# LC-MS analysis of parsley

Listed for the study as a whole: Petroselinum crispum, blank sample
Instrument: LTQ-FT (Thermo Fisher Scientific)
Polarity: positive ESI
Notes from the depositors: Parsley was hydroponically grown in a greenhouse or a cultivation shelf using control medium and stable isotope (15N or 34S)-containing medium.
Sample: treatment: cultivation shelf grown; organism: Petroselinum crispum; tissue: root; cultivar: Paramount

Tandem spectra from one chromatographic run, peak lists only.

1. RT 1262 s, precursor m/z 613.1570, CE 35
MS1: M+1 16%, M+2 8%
(355.1354,789) / (484.2253,1000) / (595.1672,157).

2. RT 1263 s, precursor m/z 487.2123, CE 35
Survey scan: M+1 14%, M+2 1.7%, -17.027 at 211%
(147.0361,707) / (315.2190,777) / (357.2011,781) / (413.8652,926) / (440.7798,1000).

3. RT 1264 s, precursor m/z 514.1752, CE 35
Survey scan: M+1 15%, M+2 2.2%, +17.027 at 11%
(291.9679,76) / (320.9482,423) / (338.9303,822) / (384.8350,135) / (424.3592,46) / (468.0812,1000).

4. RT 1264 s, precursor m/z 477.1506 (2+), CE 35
(151.9320,40) / (307.1967,1000).

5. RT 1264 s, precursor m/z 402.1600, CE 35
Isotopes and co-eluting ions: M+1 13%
(320.8370,467) / (338.2297,128) / (338.9277,1000) / (384.1383,43) / (384.8765,63).

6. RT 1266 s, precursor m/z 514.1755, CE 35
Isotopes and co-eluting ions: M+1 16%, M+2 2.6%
(292.0154,123) / (320.8113,469) / (338.1947,239) / (338.9779,881) / (384.8765,81) / (467.9913,1000).

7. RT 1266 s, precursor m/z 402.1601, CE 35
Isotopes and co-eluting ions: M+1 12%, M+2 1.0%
(320.7869,498) / (338.8450,1000) / (384.8389,40).

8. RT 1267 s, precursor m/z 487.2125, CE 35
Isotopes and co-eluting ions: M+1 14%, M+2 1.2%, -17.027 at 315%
(248.2130,291) / (307.0255,330) / (337.2838,444) / (441.0186,1000) / (468.9986,406).

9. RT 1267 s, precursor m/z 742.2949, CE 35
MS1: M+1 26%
(400.2367,1000).

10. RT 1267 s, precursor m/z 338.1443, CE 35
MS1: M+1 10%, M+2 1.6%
(129.9209,1000) / (208.8437,68) / (291.9031,653).

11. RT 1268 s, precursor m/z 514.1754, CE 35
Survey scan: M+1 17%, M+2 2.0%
(162.8320,57) / (208.9143,46) / (291.9838,131) / (305.8203,87) / (320.8602,414) / (337.9279,216) / (339.0515,642) / (384.9601,52) / (467.9553,1000).

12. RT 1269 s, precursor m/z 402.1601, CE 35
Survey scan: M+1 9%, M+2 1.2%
(302.9608,42) / (320.2320,55) / (320.9739,454) / (338.9287,1000) / (384.6980,52).

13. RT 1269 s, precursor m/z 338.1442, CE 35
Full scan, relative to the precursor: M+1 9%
(129.9247,1000) / (208.7657,52) / (291.9614,494).

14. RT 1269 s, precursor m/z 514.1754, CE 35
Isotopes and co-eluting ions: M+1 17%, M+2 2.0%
(162.8109,51) / (293.1287,49) / (304.0005,52) / (306.8306,75) / (321.1705,291) / (322.0528,162) / (337.7635,52) / (338.8864,602) / (339.8748,504) / (385.9606,127) / (468.1338,277) / (468.9633,1000) / (507.7945,67).

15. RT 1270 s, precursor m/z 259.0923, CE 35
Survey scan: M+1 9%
(129.9169,1000).

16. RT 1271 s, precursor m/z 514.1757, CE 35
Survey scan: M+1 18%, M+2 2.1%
(293.1133,75) / (320.9692,301) / (322.0094,221) / (338.8156,522) / (339.9532,513) / (386.0836,66) / (467.9020,124) / (469.0432,1000).

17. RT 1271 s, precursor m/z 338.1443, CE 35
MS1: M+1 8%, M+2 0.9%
(129.9480,1000) / (208.8369,76) / (291.9113,592).

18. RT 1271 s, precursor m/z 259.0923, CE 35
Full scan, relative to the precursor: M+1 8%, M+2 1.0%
(129.8994,1000).

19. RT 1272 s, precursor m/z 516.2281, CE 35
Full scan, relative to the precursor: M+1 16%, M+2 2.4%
(293.8262,162) / (305.9471,65) / (321.0004,329) / (322.3466,93) / (338.0036,202) / (339.0186,487) / (339.7722,583) / (340.8003,368) / (366.6866,87) / (386.9148,93) / (404.0039,82) / (412.0898,730) / (469.2793,208) / (469.9944,1000).

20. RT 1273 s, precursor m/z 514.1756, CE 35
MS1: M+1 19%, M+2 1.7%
(291.8990,97) / (320.8272,283) / (321.9615,320) / (338.1555,207) / (338.9393,420) / (339.9351,466) / (384.6888,59) / (386.0707,80) / (468.1266,431) / (469.0789,1000).

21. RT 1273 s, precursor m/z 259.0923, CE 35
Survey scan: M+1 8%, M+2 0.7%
(129.8842,1000).

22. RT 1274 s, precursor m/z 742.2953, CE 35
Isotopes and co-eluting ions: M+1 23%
(549.7020,1000) / (651.0591,841).

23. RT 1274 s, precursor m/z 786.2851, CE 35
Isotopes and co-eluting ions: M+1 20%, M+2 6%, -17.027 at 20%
(401.7417,1000) / (564.0627,204) / (606.6385,267) / (653.7253,246) / (732.2667,246).

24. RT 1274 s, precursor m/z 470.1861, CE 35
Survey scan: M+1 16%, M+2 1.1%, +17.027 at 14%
(276.8512,60) / (323.0797,155) / (379.1314,61) / (425.1106,1000).

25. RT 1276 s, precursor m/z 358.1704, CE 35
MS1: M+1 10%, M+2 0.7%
(208.8914,98) / (294.3398,140) / (295.0453,1000) / (341.0615,295).

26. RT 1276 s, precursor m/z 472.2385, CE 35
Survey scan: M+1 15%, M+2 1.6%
(264.1295,159) / (295.0056,42) / (324.2161,167) / (335.9964,50) / (367.8047,280) / (369.9120,54) / (380.2515,97) / (389.7309,50) / (407.9824,50) / (425.1243,100) / (426.1853,1000).

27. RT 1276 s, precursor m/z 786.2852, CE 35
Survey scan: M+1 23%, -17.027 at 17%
(378.3010,449) / (402.1143,515) / (422.8895,1000) / (429.4861,597) / (444.0731,516) / (447.1927,597) / (593.8097,608).

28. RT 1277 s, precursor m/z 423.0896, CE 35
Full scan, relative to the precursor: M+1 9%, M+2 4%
(171.0325,70) / (246.9730,1000) / (260.1101,390) / (261.0730,84) / (348.2351,56) / (377.2034,40) / (404.1169,62) / (405.2596,59).

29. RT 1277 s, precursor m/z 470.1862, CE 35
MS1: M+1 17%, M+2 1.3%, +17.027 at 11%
(323.1707,203) / (335.1261,48) / (379.0822,149) / (424.5006,78) / (425.1373,1000).

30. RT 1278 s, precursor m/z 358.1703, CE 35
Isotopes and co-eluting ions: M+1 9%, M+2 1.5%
(150.0324,51) / (208.9544,87) / (258.8023,296) / (294.8438,1000) / (312.2952,47) / (340.7886,775).

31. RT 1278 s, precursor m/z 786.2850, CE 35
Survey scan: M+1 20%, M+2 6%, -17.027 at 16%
(436.3435,572) / (577.4747,574) / (579.6214,653) / (593.5881,445) / (615.6545,1000).

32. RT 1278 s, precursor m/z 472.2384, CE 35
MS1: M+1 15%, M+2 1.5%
(216.9522,46) / (264.0080,146) / (323.1162,141) / (324.0945,77) / (334.9948,79) / (359.1966,68) / (384.1595,55) / (425.2373,61) / (426.1730,1000).

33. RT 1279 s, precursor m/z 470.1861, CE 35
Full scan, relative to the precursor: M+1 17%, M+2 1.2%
(323.0170,159) / (335.1051,61) / (379.1435,113) / (407.1696,60) / (425.1071,1000).

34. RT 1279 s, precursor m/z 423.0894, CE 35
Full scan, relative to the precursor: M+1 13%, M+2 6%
(171.0082,42) / (247.0614,1000) / (260.0233,408) / (261.0849,91) / (348.1674,77) / (377.0788,51) / (405.1924,41).

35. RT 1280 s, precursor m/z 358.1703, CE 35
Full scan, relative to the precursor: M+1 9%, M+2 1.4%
(208.8519,98) / (258.7975,280) / (294.9679,1000) / (340.3868,488) / (341.0240,401).

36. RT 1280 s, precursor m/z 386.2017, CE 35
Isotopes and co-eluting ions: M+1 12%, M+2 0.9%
(177.9720,208) / (258.8353,1000) / (294.8074,227).

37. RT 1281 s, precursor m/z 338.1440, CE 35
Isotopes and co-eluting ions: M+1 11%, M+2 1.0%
(129.9210,1000) / (130.9442,619) / (225.9550,70) / (235.1469,107) / (254.8344,59) / (257.1277,70) / (266.3268,47) / (277.2914,124) / (292.8867,933) / (294.9489,106) / (297.9686,174) / (315.6967,112) / (321.1039,419).

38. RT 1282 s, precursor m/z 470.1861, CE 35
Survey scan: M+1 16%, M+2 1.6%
(276.1476,50) / (378.1231,154) / (387.9738,45) / (424.0864,1000).

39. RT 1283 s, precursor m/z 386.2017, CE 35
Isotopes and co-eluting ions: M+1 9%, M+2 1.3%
(156.1790,188) / (189.0120,218) / (208.7916,173) / (243.8940,246) / (258.7988,1000) / (283.1271,158) / (290.0282,144) / (313.8905,232) / (339.4059,305) / (340.3068,292) / (341.8694,276).

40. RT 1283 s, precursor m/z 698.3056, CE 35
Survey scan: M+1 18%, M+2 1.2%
(467.5524,95) / (498.0788,126) / (521.8818,108) / (568.1148,306) / (569.0107,1000) / (677.9112,115).

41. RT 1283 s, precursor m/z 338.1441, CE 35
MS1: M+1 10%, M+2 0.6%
(130.0299,1000) / (131.0145,550) / (174.1792,61) / (200.0350,60) / (202.0067,71) / (218.0182,76) / (235.0432,107) / (267.0422,117) / (292.0479,126) / (292.9715,979) / (295.0378,243) / (297.8528,156) / (311.2596,66) / (320.7365,206).

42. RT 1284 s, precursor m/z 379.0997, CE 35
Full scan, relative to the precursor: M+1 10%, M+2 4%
(129.0260,309) / (203.8211,179) / (276.0991,385) / (276.9233,557) / (288.9968,297) / (302.9919,149) / (305.0803,1000) / (313.2133,158) / (317.1438,206) / (318.9389,149) / (325.3972,169) / (333.2800,149) / (350.6905,297) / (361.2039,912).

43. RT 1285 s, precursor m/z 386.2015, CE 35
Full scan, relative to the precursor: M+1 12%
(246.2154,454) / (277.2174,440) / (295.0218,481) / (298.1611,368) / (305.6716,444) / (314.1920,809) / (324.2037,443) / (341.3853,1000) / (342.1252,955) / (358.1801,332) / (368.0944,887) / (369.2097,518).

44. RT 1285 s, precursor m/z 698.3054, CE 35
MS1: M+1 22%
(517.6765,252) / (566.2914,583) / (569.1046,1000) / (599.9701,635) / (601.6406,330) / (633.1332,792) / (653.8501,330) / (674.6033,666) / (678.9559,252) / (680.5350,329).

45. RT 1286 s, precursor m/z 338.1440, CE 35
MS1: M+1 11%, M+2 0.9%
(130.0008,1000) / (131.0202,339) / (217.8391,56) / (235.0807,172) / (264.8882,53) / (268.2968,88) / (292.2154,188) / (293.0594,473) / (295.0725,133) / (295.9769,53) / (298.0434,67) / (310.9819,214) / (316.0289,56) / (321.0038,130).

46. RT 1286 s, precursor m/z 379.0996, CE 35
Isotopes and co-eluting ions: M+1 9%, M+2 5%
(230.9232,46) / (267.3167,69) / (274.2566,93) / (276.9293,93) / (288.9656,75) / (291.1938,46) / (301.2603,76) / (305.3724,284) / (310.7183,47) / (315.7757,81) / (321.1375,53) / (334.1402,81) / (361.1344,1000) / (369.9678,93).

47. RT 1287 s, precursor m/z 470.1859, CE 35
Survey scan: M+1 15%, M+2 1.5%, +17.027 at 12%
(378.0882,128) / (424.1754,1000).

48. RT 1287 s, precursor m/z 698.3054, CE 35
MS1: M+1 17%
(309.2004,195) / (498.3045,292) / (531.1697,243) / (567.6765,274) / (569.2169,1000) / (600.1838,466).

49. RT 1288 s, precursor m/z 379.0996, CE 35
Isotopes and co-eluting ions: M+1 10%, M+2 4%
(193.1334,177) / (216.9211,115) / (247.1991,520) / (277.0234,925) / (289.2964,177) / (301.1819,375) / (305.1354,1000) / (314.9663,127) / (337.7949,341) / (342.0574,177) / (361.3078,925) / (369.3339,177).

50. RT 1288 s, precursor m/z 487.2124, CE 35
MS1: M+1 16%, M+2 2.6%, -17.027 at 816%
(279.1581,223) / (441.3033,298) / (469.1762,1000).

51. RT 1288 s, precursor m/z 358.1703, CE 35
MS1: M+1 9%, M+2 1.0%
(214.9938,41) / (254.2514,55) / (271.1443,101) / (294.2405,905) / (295.1175,125) / (296.0749,133) / (300.3477,41) / (313.0904,1000) / (322.3600,137) / (327.3145,42) / (340.6803,714) / (341.7494,777).

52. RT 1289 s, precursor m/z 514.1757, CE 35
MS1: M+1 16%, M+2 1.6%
(292.0640,170) / (320.9762,337) / (338.2933,249) / (339.1063,464) / (385.0215,218) / (467.9907,1000).

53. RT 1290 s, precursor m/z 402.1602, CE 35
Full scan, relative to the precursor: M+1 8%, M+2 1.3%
(303.0109,49) / (320.3435,98) / (320.9776,381) / (338.9500,1000) / (384.7846,73).

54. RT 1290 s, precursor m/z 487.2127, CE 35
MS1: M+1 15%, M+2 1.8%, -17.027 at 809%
(315.0490,638) / (370.3281,928) / (463.6638,1000) / (469.3490,783).

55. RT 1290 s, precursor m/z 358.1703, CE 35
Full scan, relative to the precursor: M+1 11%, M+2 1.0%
(144.9801,53) / (165.0864,46) / (184.8872,45) / (196.8459,62) / (208.9927,169) / (259.7490,58) / (269.1920,95) / (294.2411,1000) / (295.7470,862) / (313.1516,928) / (315.1247,53).

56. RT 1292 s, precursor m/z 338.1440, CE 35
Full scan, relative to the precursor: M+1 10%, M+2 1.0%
(129.9106,1000) / (208.9445,73) / (291.9551,583).

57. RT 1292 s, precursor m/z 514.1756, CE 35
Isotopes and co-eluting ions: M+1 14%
(320.9638,382) / (338.9638,988) / (384.2830,81) / (385.1409,195) / (467.9259,1000) / (468.5272,48).

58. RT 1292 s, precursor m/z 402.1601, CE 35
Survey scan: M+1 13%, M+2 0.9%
(320.3684,85) / (320.9832,500) / (338.7979,1000) / (356.1314,41) / (384.8691,65).

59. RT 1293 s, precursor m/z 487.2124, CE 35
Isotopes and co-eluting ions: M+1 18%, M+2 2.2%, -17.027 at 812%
(146.8602,496) / (395.3675,497) / (400.9005,521) / (443.0417,496) / (469.2124,1000).

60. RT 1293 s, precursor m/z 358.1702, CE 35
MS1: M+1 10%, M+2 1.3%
(294.2008,617) / (295.8608,654) / (313.1263,1000) / (321.6951,113) / (331.0599,53) / (341.7310,893) / (350.3531,70).

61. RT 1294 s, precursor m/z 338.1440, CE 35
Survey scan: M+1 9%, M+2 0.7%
(129.9364,1000) / (208.9225,64) / (291.8641,586).

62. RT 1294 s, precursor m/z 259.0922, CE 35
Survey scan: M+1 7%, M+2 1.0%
(129.9324,1000).

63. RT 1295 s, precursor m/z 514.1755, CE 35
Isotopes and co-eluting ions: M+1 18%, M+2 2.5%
(207.9703,54) / (291.8448,46) / (303.0972,84) / (311.9383,41) / (320.7834,545) / (338.2838,211) / (338.9717,826) / (382.3591,88) / (383.9259,120) / (385.0562,680) / (467.3588,43) / (468.0156,1000) / (469.3823,50) / (485.8293,54).

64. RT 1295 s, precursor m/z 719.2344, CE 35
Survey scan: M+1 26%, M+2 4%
(537.0813,444) / (550.7202,594) / (572.2454,395) / (592.2167,1000).

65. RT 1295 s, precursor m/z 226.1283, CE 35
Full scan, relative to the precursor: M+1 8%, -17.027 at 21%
(162.9013,105) / (208.9661,1000).

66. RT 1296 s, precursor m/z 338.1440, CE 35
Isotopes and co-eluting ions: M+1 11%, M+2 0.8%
(129.9226,1000) / (208.8612,87) / (291.8971,608).

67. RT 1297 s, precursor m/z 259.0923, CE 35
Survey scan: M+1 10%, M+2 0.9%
(129.9230,1000).

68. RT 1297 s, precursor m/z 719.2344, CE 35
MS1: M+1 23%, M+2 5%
(553.1921,1000).

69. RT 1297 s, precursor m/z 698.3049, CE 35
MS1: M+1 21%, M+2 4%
(507.0405,393) / (570.4079,611) / (653.1512,364) / (653.7661,1000) / (680.9756,612).

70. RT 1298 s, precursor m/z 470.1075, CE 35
(276.0536,134) / (335.9113,52) / (378.1738,72) / (424.1548,1000).

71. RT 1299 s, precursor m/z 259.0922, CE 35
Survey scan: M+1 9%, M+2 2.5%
(129.9136,1000).

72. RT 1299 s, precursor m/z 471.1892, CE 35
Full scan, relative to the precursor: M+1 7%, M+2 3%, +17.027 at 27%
(277.0779,59) / (289.0546,48) / (323.1172,209) / (335.1287,61) / (366.7915,61) / (379.1557,100) / (425.1890,1000).

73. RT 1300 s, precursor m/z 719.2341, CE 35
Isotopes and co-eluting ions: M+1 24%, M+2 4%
(508.1193,810) / (527.1811,1000) / (653.0804,818).

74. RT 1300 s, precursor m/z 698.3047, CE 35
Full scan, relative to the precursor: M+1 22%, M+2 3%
(545.1711,1000) / (570.1220,862) / (640.6285,992).

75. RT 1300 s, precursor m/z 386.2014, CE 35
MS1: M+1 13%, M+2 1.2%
(202.1008,489) / (258.1008,51) / (314.7718,114) / (340.9790,83) / (343.0459,107) / (345.9284,1000) / (350.9648,47) / (359.2061,63) / (369.1679,402).

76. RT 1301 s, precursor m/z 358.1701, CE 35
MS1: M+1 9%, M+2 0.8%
(208.9057,96) / (294.2654,137) / (294.9186,1000) / (340.0380,164) / (340.7875,608).

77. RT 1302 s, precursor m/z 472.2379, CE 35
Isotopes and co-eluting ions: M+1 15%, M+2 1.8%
(255.9974,45) / (258.7154,45) / (264.1043,497) / (279.3380,42) / (342.7642,76) / (357.1777,110) / (368.0895,1000) / (368.8488,117) / (379.1403,49) / (426.1427,731) / (454.3647,163).

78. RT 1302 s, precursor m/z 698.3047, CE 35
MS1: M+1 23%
(275.2269,854) / (393.3281,710) / (468.4312,931) / (579.1833,1000).

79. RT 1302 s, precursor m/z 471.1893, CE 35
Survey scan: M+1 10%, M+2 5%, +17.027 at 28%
(323.0199,201) / (335.1328,69) / (379.1935,92) / (406.2505,56) / (424.0416,55) / (425.1564,1000) / (453.2064,97).

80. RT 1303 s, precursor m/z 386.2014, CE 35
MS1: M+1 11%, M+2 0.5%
(199.8663,57) / (202.0653,252) / (282.1956,67) / (296.8856,47) / (297.9539,131) / (324.6553,43) / (345.9493,1000) / (366.9911,117) / (369.0193,194).

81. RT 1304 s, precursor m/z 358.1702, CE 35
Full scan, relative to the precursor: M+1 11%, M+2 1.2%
(114.8966,49) / (208.8858,135) / (258.1423,46) / (258.8744,282) / (294.3399,142) / (295.0026,1000) / (340.1045,170) / (340.8823,575).

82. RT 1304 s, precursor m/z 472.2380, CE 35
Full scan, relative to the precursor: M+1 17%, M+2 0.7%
(259.2693,77) / (263.9633,231) / (294.7741,73) / (302.1058,127) / (335.8546,58) / (343.2766,65) / (345.1855,69) / (368.0799,1000) / (380.3402,55) / (395.1635,130) / (406.8764,76) / (425.0106,131) / (426.2146,516) / (453.6707,70).

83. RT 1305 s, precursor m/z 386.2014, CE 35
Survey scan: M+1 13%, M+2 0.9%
(202.0756,294) / (285.0827,57) / (305.3419,47) / (341.1166,97) / (345.9056,1000) / (369.1596,353).

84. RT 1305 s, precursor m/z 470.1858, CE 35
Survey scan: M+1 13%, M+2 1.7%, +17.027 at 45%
(323.1504,194) / (367.1234,71) / (379.1438,41) / (407.2220,64) / (425.1351,1000).

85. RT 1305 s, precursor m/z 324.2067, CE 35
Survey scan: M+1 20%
(268.1078,1000).

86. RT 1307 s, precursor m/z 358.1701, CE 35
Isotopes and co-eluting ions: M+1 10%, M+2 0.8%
(208.7972,127) / (258.2185,59) / (258.8875,290) / (294.8249,1000) / (340.2691,65) / (340.8697,610).

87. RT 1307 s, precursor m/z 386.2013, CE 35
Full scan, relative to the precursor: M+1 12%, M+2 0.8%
(115.1189,63) / (178.0915,116) / (178.8550,69) / (208.7926,317) / (236.1384,108) / (241.1706,133) / (265.0472,85) / (294.8839,1000) / (318.9086,108) / (321.1209,207) / (340.0760,58) / (357.4395,69) / (358.2395,76) / (366.3179,169).

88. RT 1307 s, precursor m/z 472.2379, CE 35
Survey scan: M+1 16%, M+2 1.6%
(173.8224,74) / (264.0644,654) / (301.9633,155) / (337.6989,67) / (347.2082,87) / (368.0381,1000) / (369.2001,101) / (381.3937,87) / (384.0883,74) / (395.0617,115) / (426.2051,343) / (444.0994,67) / (449.0229,81) / (453.4042,103).

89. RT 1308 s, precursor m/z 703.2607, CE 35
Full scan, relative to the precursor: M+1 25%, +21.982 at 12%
(363.2198,1000) / (550.9288,541) / (656.8607,706).

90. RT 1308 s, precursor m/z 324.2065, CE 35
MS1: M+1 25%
(268.1604,1000).

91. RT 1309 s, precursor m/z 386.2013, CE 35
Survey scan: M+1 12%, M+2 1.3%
(115.0846,72) / (132.8944,49) / (136.0616,54) / (208.9481,77) / (240.1982,63) / (258.8901,451) / (273.0588,99) / (281.7803,217) / (295.0443,1000) / (296.0165,50) / (315.0273,72) / (340.3324,140) / (365.9378,91) / (368.1475,139).
